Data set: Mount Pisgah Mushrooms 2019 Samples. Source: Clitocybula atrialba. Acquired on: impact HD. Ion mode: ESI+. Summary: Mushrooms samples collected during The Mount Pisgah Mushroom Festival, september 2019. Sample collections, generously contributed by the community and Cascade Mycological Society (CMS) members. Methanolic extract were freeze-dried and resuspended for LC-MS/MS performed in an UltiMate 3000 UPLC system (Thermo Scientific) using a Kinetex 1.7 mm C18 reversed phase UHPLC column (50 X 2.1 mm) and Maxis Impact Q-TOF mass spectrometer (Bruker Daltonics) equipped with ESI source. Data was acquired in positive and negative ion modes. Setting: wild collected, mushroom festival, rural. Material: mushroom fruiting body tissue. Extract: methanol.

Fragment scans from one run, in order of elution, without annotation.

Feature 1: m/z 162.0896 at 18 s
60.046 [3.2]
77.005 [2.1]
84.013 [7.7]
84.997 [61.1]
85.037 [1.8]
91.025 [2.3]
98.030 [6.0]
102.034 [2.6]
102.062 [85.9]
103.010 [70.8]
103.066 [3.2]
104.015 [1.8]
117.029 [3.5]
120.053 [8.9]
132.018 [2.3]
151.066 [2.5]
162.089 [100.0]

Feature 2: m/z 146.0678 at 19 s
68.999 [12.3]
83.028 [3.6]
84.012 [59.2]
84.049 [10.8]
86.028 [100.0]
87.012 [43.9]
88.016 [2.2]
102.024 [2.5]
104.041 [3.3]
111.027 [10.1]
128.055 [3.5]
129.039 [2.2]
130.024 [4.9]
146.068 [19.0]

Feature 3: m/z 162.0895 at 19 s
60.047 [8.9]
77.006 [10.9]
84.012 [15.9]
84.996 [47.3]
85.999 [4.9]
91.027 [5.0]
98.031 [7.7]
98.067 [5.4]
102.022 [5.0]
102.062 [85.4]
103.010 [81.9]
103.065 [6.6]
104.019 [6.5]
105.017 [5.5]
106.036 [4.8]
115.025 [10.7]
116.021 [7.1]
117.029 [10.7]
120.054 [34.9]
132.016 [5.7]
160.051 [4.7]
162.090 [100.0]

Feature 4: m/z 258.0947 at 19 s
71.038 [2.5]
84.049 [17.4]
84.996 [2.2]
86.065 [24.8]
98.954 [13.5]
104.078 [61.0]
105.081 [4.0]
124.012 [100.0]
124.973 [89.0]
125.016 [6.2]
132.075 [2.3]
166.041 [10.5]
184.052 [51.7]
185.056 [4.4]
258.094 [2.7]

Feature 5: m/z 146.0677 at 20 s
68.999 [11.3]
83.029 [6.4]
84.012 [40.5]
84.049 [10.1]
86.028 [100.0]
87.013 [44.3]
102.024 [2.9]
103.026 [3.3]
111.026 [10.1]
128.058 [4.4]
130.025 [3.8]
146.068 [20.6]

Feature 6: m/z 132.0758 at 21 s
69.036 [15.3]
70.032 [7.5]
72.047 [5.6]
77.006 [2.6]
84.013 [8.8]
84.049 [12.7]
84.996 [2.7]
85.051 [2.3]
86.065 [100.0]
87.068 [10.0]
103.024 [7.3]
105.016 [3.4]
119.007 [3.9]
130.040 [2.1]

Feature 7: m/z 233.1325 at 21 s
69.036 [5.5]
84.012 [89.5]
84.996 [7.8]
85.016 [4.1]
86.064 [9.8]
100.046 [3.2]
101.042 [3.2]
102.025 [5.7]
130.024 [100.0]
131.027 [5.0]
142.025 [24.1]
147.052 [3.3]
152.083 [3.2]
168.079 [5.6]
169.063 [22.8]
169.112 [3.8]
170.059 [4.1]
170.095 [5.2]
198.092 [13.6]
200.108 [6.1]
215.121 [7.5]
218.120 [19.9]

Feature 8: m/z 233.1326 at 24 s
69.035 [5.0]
84.012 [100.0]
84.997 [10.7]
86.065 [9.5]
96.013 [3.2]
100.046 [4.1]
102.026 [4.5]
102.061 [3.3]
114.026 [4.1]
130.024 [84.7]
131.027 [3.3]
142.025 [24.5]
147.052 [3.2]
168.079 [7.0]
169.065 [15.3]
169.110 [6.1]
170.096 [9.7]
176.069 [4.6]
198.093 [15.5]
214.125 [5.6]
215.120 [6.7]
216.105 [4.1]

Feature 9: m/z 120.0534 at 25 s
65.005 [3.0]
77.005 [50.0]
78.009 [4.5]
79.020 [3.6]
80.016 [2.0]
91.022 [39.8]
92.024 [2.9]
93.028 [2.1]
93.037 [2.5]
95.018 [19.1]
102.017 [8.3]
103.024 [100.0]
104.027 [14.8]
105.015 [36.1]
105.039 [7.1]
106.020 [3.2]
118.038 [6.3]
120.053 [14.3]

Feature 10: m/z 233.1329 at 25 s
84.012 [100.0]
84.997 [23.4]
85.017 [5.3]
86.064 [11.9]
88.081 [4.2]
102.027 [4.4]
102.062 [6.1]
112.011 [3.8]
114.027 [5.1]
130.024 [52.5]
140.082 [9.0]
142.025 [22.6]
168.079 [17.6]
169.064 [13.1]
169.110 [6.4]
170.095 [15.2]
176.070 [14.6]
198.093 [16.6]
214.090 [5.4]
214.124 [8.8]
215.121 [4.3]
216.102 [5.3]

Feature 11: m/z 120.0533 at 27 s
65.003 [2.6]
77.005 [64.5]
78.010 [5.5]
79.021 [20.4]
91.023 [32.7]
92.024 [2.2]
93.038 [2.3]
94.043 [2.0]
95.019 [27.7]
96.021 [2.0]
102.017 [7.3]
103.025 [100.0]
104.028 [13.9]
105.016 [35.1]
105.041 [54.1]
106.019 [3.7]
118.037 [7.0]
120.052 [11.5]

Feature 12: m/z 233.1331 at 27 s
84.013 [100.0]
84.997 [29.1]
85.015 [4.3]
86.000 [4.4]
86.064 [13.4]
102.026 [4.9]
102.061 [9.0]
104.078 [4.1]
114.027 [4.5]
130.024 [36.2]
140.082 [9.7]
142.024 [24.9]
168.079 [20.4]
169.064 [10.0]
170.095 [17.1]
172.110 [3.7]
176.069 [8.8]
198.093 [12.4]
214.090 [7.0]
214.125 [9.4]
215.122 [4.1]
216.104 [7.3]

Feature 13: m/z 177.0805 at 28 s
91.023 [5.5]
103.024 [3.1]
104.020 [8.7]
105.006 [2.8]
105.040 [4.5]
115.026 [43.6]
116.023 [8.3]
117.030 [42.1]
118.036 [16.6]
130.039 [34.3]
131.043 [4.1]
132.018 [93.8]
132.055 [66.7]
133.023 [13.2]
133.057 [6.8]
140.024 [13.5]
142.040 [60.0]
143.044 [5.5]
145.028 [3.4]
148.050 [3.2]
160.052 [100.0]
161.056 [8.7]

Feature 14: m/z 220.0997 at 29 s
84.049 [6.4]
84.996 [7.4]
88.081 [7.0]
90.024 [16.6]
95.019 [9.2]
97.993 [12.7]
103.024 [10.4]
105.040 [100.0]
106.044 [6.9]
120.054 [11.6]
122.069 [9.2]
124.049 [28.5]
128.045 [6.9]
142.060 [11.4]
142.095 [14.2]
146.036 [8.5]
146.056 [40.4]
184.112 [16.0]
185.061 [8.2]
186.071 [9.0]
202.088 [7.1]
202.124 [59.2]

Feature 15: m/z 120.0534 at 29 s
65.002 [2.3]
77.006 [65.5]
78.009 [3.3]
79.022 [18.6]
91.024 [27.8]
92.026 [3.1]
93.038 [2.9]
95.019 [29.0]
102.018 [6.4]
103.025 [100.0]
104.029 [10.7]
105.015 [39.7]
105.041 [47.5]
106.019 [3.9]
118.038 [7.0]
120.053 [11.5]

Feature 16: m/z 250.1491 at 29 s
88.080 [2.8]
96.999 [4.5]
100.082 [3.8]
116.043 [2.7]
119.007 [2.3]
120.053 [7.3]
130.096 [6.8]
136.036 [49.4]
137.039 [3.7]
140.044 [2.3]
142.097 [4.0]
143.032 [3.5]
144.042 [2.9]
158.058 [9.9]
166.100 [3.1]
170.095 [4.9]
172.111 [6.6]
176.070 [34.0]
214.125 [32.0]
215.128 [3.5]
232.137 [100.0]
233.140 [9.4]

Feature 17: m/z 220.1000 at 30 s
79.021 [8.2]
85.033 [5.3]
86.027 [5.6]
90.024 [11.0]
95.019 [10.7]
96.050 [8.0]
97.993 [18.5]
103.025 [4.1]
105.041 [100.0]
120.054 [12.4]
122.069 [10.1]
124.048 [19.3]
142.061 [9.6]
142.097 [13.8]
146.035 [8.0]
146.057 [25.4]
162.031 [4.7]
184.076 [7.5]
185.064 [4.1]
186.069 [5.0]
202.087 [7.9]
202.124 [46.0]

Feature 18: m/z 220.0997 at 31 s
69.995 [3.7]
79.022 [4.2]
90.024 [7.6]
95.019 [5.0]
97.993 [10.7]
100.047 [4.3]
103.024 [7.3]
105.040 [100.0]
106.043 [11.1]
120.052 [7.0]
122.069 [10.0]
124.049 [25.4]
142.062 [5.1]
142.097 [7.8]
146.034 [4.4]
146.056 [19.9]
184.076 [5.5]
184.112 [3.6]
185.059 [3.6]
186.067 [3.5]
202.086 [6.6]
202.124 [24.2]

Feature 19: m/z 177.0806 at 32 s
77.007 [4.3]
91.022 [3.6]
104.021 [9.8]
115.026 [34.6]
116.023 [9.1]
117.029 [33.8]
118.038 [15.1]
120.053 [3.0]
130.039 [22.6]
131.036 [3.0]
132.018 [91.8]
132.054 [64.1]
133.024 [4.4]
133.057 [4.8]
134.031 [3.8]
140.024 [7.1]
142.041 [50.9]
143.043 [4.7]
145.029 [4.3]
146.037 [4.8]
160.052 [100.0]
161.057 [12.1]

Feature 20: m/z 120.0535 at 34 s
65.004 [2.1]
77.006 [53.3]
78.010 [3.3]
79.021 [29.8]
91.023 [14.8]
95.018 [28.6]
102.017 [3.2]
103.025 [100.0]
104.029 [5.8]
105.016 [43.4]
105.041 [94.8]
106.045 [3.1]
118.040 [4.1]
120.055 [6.0]

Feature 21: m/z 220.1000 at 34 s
69.994 [2.9]
79.023 [2.8]
85.032 [3.3]
90.024 [8.2]
95.019 [5.3]
97.994 [10.5]
103.025 [6.9]
105.041 [100.0]
106.044 [8.3]
113.031 [3.6]
116.006 [2.6]
120.052 [6.5]
122.070 [11.7]
124.049 [23.4]
142.062 [6.2]
142.098 [2.9]
146.057 [10.5]
184.076 [7.7]
185.062 [3.1]
186.071 [2.9]
202.089 [6.1]
202.124 [9.5]

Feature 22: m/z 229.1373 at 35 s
69.036 [5.7]
70.031 [52.1]
84.012 [15.3]
84.048 [12.6]
84.996 [77.7]
86.064 [55.5]
105.040 [5.0]
110.044 [5.9]
116.043 [100.0]
117.045 [8.8]
120.053 [4.0]
121.057 [7.9]
129.078 [7.1]
138.066 [5.5]
138.086 [4.3]
144.078 [5.4]
153.042 [4.1]
173.060 [4.5]
182.067 [4.0]
183.070 [10.7]
227.121 [6.2]
229.138 [7.6]

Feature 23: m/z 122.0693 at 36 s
77.006 [54.6]
78.009 [4.6]
79.021 [38.8]
80.025 [2.7]
95.019 [21.7]
102.016 [2.3]
103.025 [70.9]
104.029 [9.0]
105.015 [35.3]
105.041 [100.0]
106.018 [3.8]
106.045 [11.7]

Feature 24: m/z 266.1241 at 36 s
79.022 [2.1]
84.013 [11.4]
98.030 [6.3]
103.025 [12.3]
105.041 [100.0]
106.044 [6.4]
117.042 [2.9]
120.053 [27.8]
121.056 [2.9]
130.024 [2.9]
134.070 [10.2]
136.036 [26.9]
137.038 [2.2]
172.038 [3.3]
183.091 [2.1]
186.070 [2.9]
190.050 [5.5]
228.105 [5.0]
232.080 [6.7]
246.117 [4.0]
248.111 [6.3]
266.125 [12.5]

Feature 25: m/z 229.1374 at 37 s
69.034 [4.6]
70.031 [47.6]
84.049 [7.5]
84.929 [4.4]
84.997 [91.5]
86.065 [55.3]
95.030 [4.8]
98.029 [4.4]
105.041 [11.6]
116.043 [100.0]
117.046 [4.9]
120.054 [6.2]
122.068 [8.1]
127.005 [7.4]
135.066 [4.0]
138.068 [5.8]
144.077 [8.4]
157.053 [9.2]
158.070 [4.6]
183.072 [5.3]
186.075 [4.6]
229.138 [7.0]

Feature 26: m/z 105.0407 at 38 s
77.005 [100.0]
78.012 [6.2]
79.022 [22.5]
95.018 [41.6]
96.021 [4.0]
103.025 [38.1]
105.041 [29.1]

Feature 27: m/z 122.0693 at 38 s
77.006 [59.5]
78.009 [4.2]
79.021 [37.1]
80.025 [3.3]
95.019 [24.1]
96.023 [2.1]
103.025 [71.3]
104.028 [9.0]
105.016 [36.9]
105.041 [100.0]
106.019 [2.5]
106.044 [13.3]

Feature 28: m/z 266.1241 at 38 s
77.006 [2.1]
79.021 [4.6]
84.012 [14.8]
91.024 [4.3]
98.030 [7.3]
103.025 [18.5]
105.041 [100.0]
106.045 [6.8]
120.053 [32.6]
121.057 [4.3]
122.069 [2.2]
130.022 [2.5]
132.054 [2.4]
134.070 [17.0]
136.037 [28.1]
186.071 [3.8]
190.049 [2.5]
228.106 [2.3]
232.079 [8.5]
246.117 [2.2]
248.113 [5.4]
266.123 [16.1]

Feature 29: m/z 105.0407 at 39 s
77.006 [100.0]
79.023 [13.6]
95.018 [34.3]
96.022 [4.5]
102.015 [3.1]
103.025 [40.1]
105.042 [21.1]

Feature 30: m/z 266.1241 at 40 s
79.023 [3.4]
84.012 [12.6]
98.030 [10.5]
103.025 [17.0]
105.041 [100.0]
106.044 [9.0]
118.038 [2.2]
120.053 [40.1]
121.056 [3.3]
129.044 [2.1]
130.024 [3.2]
134.071 [11.0]
136.036 [26.3]
158.071 [2.1]
162.070 [2.9]
186.070 [3.5]
204.082 [2.2]
232.080 [9.1]
246.116 [3.5]
248.111 [9.5]
266.123 [16.8]

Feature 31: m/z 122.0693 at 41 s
77.006 [60.2]
78.009 [4.7]
79.021 [42.5]
80.025 [3.4]
95.019 [24.9]
96.021 [2.9]
103.025 [82.0]
104.029 [9.5]
105.016 [42.0]
105.041 [100.0]
106.019 [3.5]
106.044 [13.5]

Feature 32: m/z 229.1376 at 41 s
69.035 [7.0]
70.031 [47.2]
84.996 [74.1]
86.032 [3.3]
86.065 [63.3]
87.068 [3.4]
98.031 [3.0]
105.041 [7.0]
106.042 [3.9]
110.039 [2.7]
114.075 [2.5]
116.042 [100.0]
117.047 [6.1]
118.045 [2.7]
129.051 [2.5]
144.078 [7.2]
156.015 [2.5]
157.053 [4.9]
159.053 [2.6]
168.062 [3.1]
173.058 [3.3]
229.137 [5.6]

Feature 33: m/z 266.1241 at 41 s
77.006 [2.1]
84.013 [17.2]
91.023 [2.8]
98.030 [6.1]
103.025 [14.6]
105.041 [100.0]
106.044 [8.0]
117.042 [2.7]
118.036 [2.6]
120.053 [40.8]
121.057 [5.2]
122.069 [2.1]
130.024 [4.7]
134.071 [12.3]
136.036 [19.0]
158.073 [3.0]
176.086 [2.3]
185.087 [2.3]
186.071 [4.6]
232.080 [12.1]
248.111 [6.8]
266.123 [19.5]

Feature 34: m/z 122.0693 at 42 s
77.006 [53.3]
78.009 [4.1]
79.022 [37.0]
80.025 [4.2]
95.019 [25.9]
103.025 [72.1]
104.029 [8.3]
105.016 [39.4]
105.041 [100.0]
106.018 [2.7]
106.044 [12.4]

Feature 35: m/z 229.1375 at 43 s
69.035 [4.7]
70.031 [29.2]
71.035 [2.7]
84.012 [2.8]
84.997 [56.4]
86.065 [43.5]
98.029 [4.0]
98.944 [2.3]
105.041 [11.0]
110.046 [2.4]
116.042 [100.0]
117.046 [5.8]
118.038 [2.2]
122.068 [2.9]
127.027 [2.5]
135.063 [2.5]
144.077 [3.7]
157.051 [7.2]
167.031 [2.9]
183.071 [3.7]
185.081 [2.2]
229.136 [3.5]

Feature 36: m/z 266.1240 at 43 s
79.022 [4.2]
84.013 [18.9]
91.022 [3.8]
98.031 [5.4]
103.025 [20.3]
105.041 [100.0]
106.044 [7.6]
117.041 [2.6]
118.038 [3.8]
120.053 [58.7]
121.055 [3.8]
129.043 [2.3]
130.025 [4.7]
134.071 [11.3]
136.036 [24.4]
137.021 [2.3]
168.056 [2.5]
185.083 [2.5]
186.072 [6.2]
232.079 [13.8]
248.110 [7.5]
266.123 [16.8]

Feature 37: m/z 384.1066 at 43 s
136.036 [11.7]
148.037 [2.6]
162.054 [23.1]
163.060 [2.3]
188.036 [13.0]
189.040 [2.0]
192.031 [14.7]
206.049 [10.4]
234.046 [18.0]
252.057 [100.0]
253.060 [11.1]
384.105 [3.3]

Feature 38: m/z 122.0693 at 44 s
77.005 [54.4]
78.010 [4.9]
79.022 [40.7]
80.026 [3.2]
95.019 [26.3]
103.025 [68.0]
104.029 [8.5]
105.016 [35.5]
105.041 [100.0]
106.020 [3.2]
106.044 [12.0]

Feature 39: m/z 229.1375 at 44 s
69.035 [2.7]
70.031 [35.9]
84.050 [2.1]
84.928 [2.1]
84.997 [40.6]
86.065 [56.2]
105.042 [6.1]
116.043 [100.0]
117.044 [3.8]
120.054 [4.5]
130.039 [3.8]
139.993 [2.2]
142.060 [4.9]
144.076 [4.2]
157.053 [7.3]
184.071 [2.3]
229.141 [3.7]

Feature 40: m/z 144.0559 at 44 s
77.006 [2.6]
86.028 [2.1]
89.008 [5.3]
90.015 [5.8]
91.023 [23.0]
92.025 [2.4]
103.025 [6.6]
104.026 [1.9]
105.015 [1.5]
113.001 [2.9]
115.026 [72.4]
116.031 [14.8]
117.031 [46.0]
118.037 [6.8]
126.017 [1.5]
127.027 [15.0]
128.025 [8.5]
129.027 [3.9]
141.032 [1.8]
142.040 [19.5]
144.056 [100.0]

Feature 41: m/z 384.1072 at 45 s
136.036 [13.2]
162.054 [20.6]
163.057 [2.6]
188.036 [14.8]
192.032 [13.9]
193.035 [2.5]
206.048 [13.0]
234.045 [14.1]
252.057 [100.0]
253.061 [11.1]
384.107 [3.3]

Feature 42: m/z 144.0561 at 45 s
77.005 [3.6]
89.008 [6.1]
90.016 [5.9]
91.023 [29.6]
92.025 [2.2]
102.017 [2.0]
103.024 [3.6]
105.017 [1.9]
113.000 [2.8]
115.026 [79.2]
116.031 [15.5]
117.031 [51.1]
118.036 [6.4]
126.019 [2.8]
127.027 [12.0]
128.024 [11.9]
129.028 [4.2]
134.035 [1.8]
142.040 [15.6]
144.055 [100.0]

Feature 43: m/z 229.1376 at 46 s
70.031 [31.7]
71.035 [2.1]
84.048 [5.8]
84.997 [41.9]
86.065 [47.8]
87.068 [3.3]
95.029 [3.7]
96.051 [2.9]
105.040 [6.5]
110.040 [2.7]
116.043 [100.0]
122.067 [2.4]
130.038 [2.8]
144.052 [2.5]
144.078 [2.7]
157.052 [6.8]
158.057 [2.4]
164.051 [3.2]
169.061 [2.3]
183.069 [4.0]
184.078 [3.3]

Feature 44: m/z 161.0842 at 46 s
91.023 [6.8]
103.025 [2.3]
115.026 [18.6]
116.031 [3.8]
117.041 [23.5]
118.040 [2.3]
127.028 [5.3]
128.025 [3.7]
142.040 [2.2]
143.048 [41.0]
144.056 [100.0]
145.059 [10.1]
155.037 [11.7]

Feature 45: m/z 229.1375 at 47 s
68.017 [2.3]
69.035 [5.5]
70.031 [37.0]
84.048 [3.0]
84.996 [21.6]
86.065 [56.7]
87.068 [2.5]
105.040 [3.9]
116.043 [100.0]
117.048 [4.9]
120.050 [3.1]
127.005 [2.9]
130.039 [3.6]
144.078 [2.5]
157.053 [7.1]
183.070 [4.8]
184.077 [2.9]
229.137 [6.5]

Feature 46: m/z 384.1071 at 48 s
70.030 [2.5]
86.064 [2.6]
110.043 [3.8]
120.052 [3.9]
127.059 [3.5]
136.037 [19.4]
144.057 [4.0]
155.058 [7.2]
162.056 [23.0]
163.058 [4.3]
166.064 [2.7]
185.084 [2.5]
186.082 [2.4]
188.037 [12.0]
192.031 [11.8]
193.034 [2.6]
206.048 [11.4]
234.046 [15.8]
235.046 [2.9]
252.057 [100.0]
253.062 [7.4]
283.100 [3.5]

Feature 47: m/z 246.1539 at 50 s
83.017 [5.8]
84.013 [4.7]
84.049 [3.7]
84.997 [100.0]
86.001 [5.2]
105.041 [3.1]
117.040 [2.5]
118.059 [3.3]
120.055 [6.1]
129.051 [3.5]
129.074 [2.6]
130.023 [3.6]
132.054 [2.4]
140.084 [3.7]
143.048 [2.3]
144.056 [27.8]
144.078 [7.5]
145.058 [3.6]
146.033 [3.4]
160.053 [3.5]
187.077 [6.5]
246.155 [5.5]

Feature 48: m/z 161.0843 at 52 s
91.023 [6.0]
115.026 [18.5]
116.029 [2.8]
117.041 [21.2]
118.040 [2.5]
127.027 [6.2]
128.025 [3.1]
142.040 [2.8]
143.048 [38.4]
144.056 [100.0]
145.042 [2.9]
145.059 [11.1]
155.037 [12.3]

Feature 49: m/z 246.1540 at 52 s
83.016 [5.3]
84.048 [2.3]
84.997 [100.0]
86.001 [3.9]
110.042 [2.6]
116.042 [2.1]
132.053 [2.7]
144.056 [23.8]
144.076 [12.5]
145.059 [2.3]
160.054 [4.1]
185.061 [4.2]
187.076 [9.3]
201.081 [2.3]
246.154 [7.2]

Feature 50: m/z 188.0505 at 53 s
91.024 [15.8]
98.996 [7.6]
107.044 [5.3]
115.027 [31.9]
116.033 [8.3]
117.040 [8.2]
118.038 [100.0]
119.043 [6.3]
130.039 [7.1]
138.012 [7.2]
139.019 [54.9]
140.026 [13.8]
142.040 [23.1]
143.047 [65.8]
144.054 [25.4]
146.036 [30.0]
152.030 [16.2]
155.039 [4.6]
159.066 [4.8]
170.040 [36.0]
171.043 [5.3]
188.050 [4.2]

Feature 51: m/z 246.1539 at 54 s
70.030 [2.1]
83.018 [2.9]
84.050 [3.4]
84.996 [100.0]
132.053 [2.7]
144.056 [14.1]
144.076 [10.2]
145.059 [3.2]
160.055 [2.2]
185.057 [4.5]
187.075 [7.6]
246.155 [6.2]

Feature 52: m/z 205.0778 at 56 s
91.023 [8.2]
105.041 [3.3]
115.026 [16.6]
117.031 [15.5]
118.037 [94.5]
119.041 [4.0]
130.039 [16.9]
132.019 [12.8]
132.054 [32.4]
142.040 [24.9]
143.048 [35.4]
144.056 [35.9]
145.059 [4.4]
146.036 [100.0]
147.040 [5.0]
155.037 [3.4]
159.067 [12.7]
160.016 [3.1]
160.053 [8.0]
170.038 [18.1]
178.028 [9.4]
188.050 [13.7]

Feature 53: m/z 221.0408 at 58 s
81.024 [2.1]
91.022 [2.6]
103.025 [3.4]
105.042 [4.7]
107.031 [22.9]
108.039 [65.4]
109.042 [2.6]
120.053 [29.1]
144.056 [17.0]
146.048 [2.4]
158.048 [3.9]
159.057 [8.0]
160.063 [2.4]
168.034 [2.6]
169.041 [6.1]
170.049 [8.2]
185.061 [76.9]
186.069 [100.0]
187.071 [5.5]
204.081 [2.3]
221.040 [17.3]

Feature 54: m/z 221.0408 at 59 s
91.024 [2.3]
103.025 [2.2]
105.041 [3.1]
107.031 [16.9]
108.039 [72.5]
109.042 [2.1]
118.038 [2.7]
120.053 [17.5]
144.056 [13.0]
158.048 [3.3]
159.056 [6.3]
168.032 [3.0]
169.041 [6.8]
170.049 [7.9]
184.051 [2.6]
185.062 [75.7]
186.069 [100.0]
187.071 [7.9]
221.041 [16.6]

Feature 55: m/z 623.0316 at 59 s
269.922 [3.9]
289.929 [5.1]
331.941 [7.9]
351.950 [5.5]
393.964 [15.9]
413.969 [9.1]
415.966 [11.2]
455.982 [13.2]
457.978 [4.7]
475.988 [19.4]
477.984 [38.2]
540.003 [81.7]
541.005 [11.7]
558.014 [29.4]
623.032 [100.0]

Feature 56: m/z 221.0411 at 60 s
84.049 [3.0]
91.024 [6.4]
105.017 [2.6]
107.032 [26.3]
108.040 [68.4]
109.042 [3.4]
118.037 [4.0]
120.053 [12.2]
143.043 [2.3]
144.056 [37.0]
145.059 [3.3]
158.048 [2.9]
159.055 [10.2]
162.034 [5.6]
169.041 [6.0]
170.051 [7.7]
185.062 [82.4]
186.069 [100.0]
187.071 [7.8]
197.087 [2.8]
204.083 [4.2]
221.041 [26.0]

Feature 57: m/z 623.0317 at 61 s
331.943 [9.8]
351.951 [4.1]
393.964 [15.2]
413.970 [6.5]
415.964 [12.4]
455.982 [13.5]
457.974 [4.9]
475.990 [15.7]
477.985 [29.4]
540.003 [87.6]
541.009 [7.5]
558.016 [26.3]
623.031 [100.0]

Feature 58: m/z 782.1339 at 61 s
144.056 [100.0]
145.059 [12.6]
161.084 [17.2]
162.089 [2.5]
622.028 [16.9]
623.032 [2.8]

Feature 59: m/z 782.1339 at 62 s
144.056 [100.0]
145.059 [11.9]
161.084 [18.6]
162.087 [2.8]
622.028 [16.7]
623.030 [3.5]

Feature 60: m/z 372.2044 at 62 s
110.043 [100.0]
111.044 [4.7]
116.042 [6.2]
136.053 [6.5]
139.025 [6.2]
144.057 [23.2]
149.071 [5.3]
155.057 [5.2]
156.054 [45.4]
201.100 [5.0]
209.078 [5.5]
249.142 [64.0]
250.144 [13.3]
259.130 [5.3]
276.155 [9.6]
294.167 [43.7]
295.159 [6.2]
326.196 [34.0]
327.194 [5.8]
340.175 [66.4]
341.179 [11.0]
372.203 [72.3]
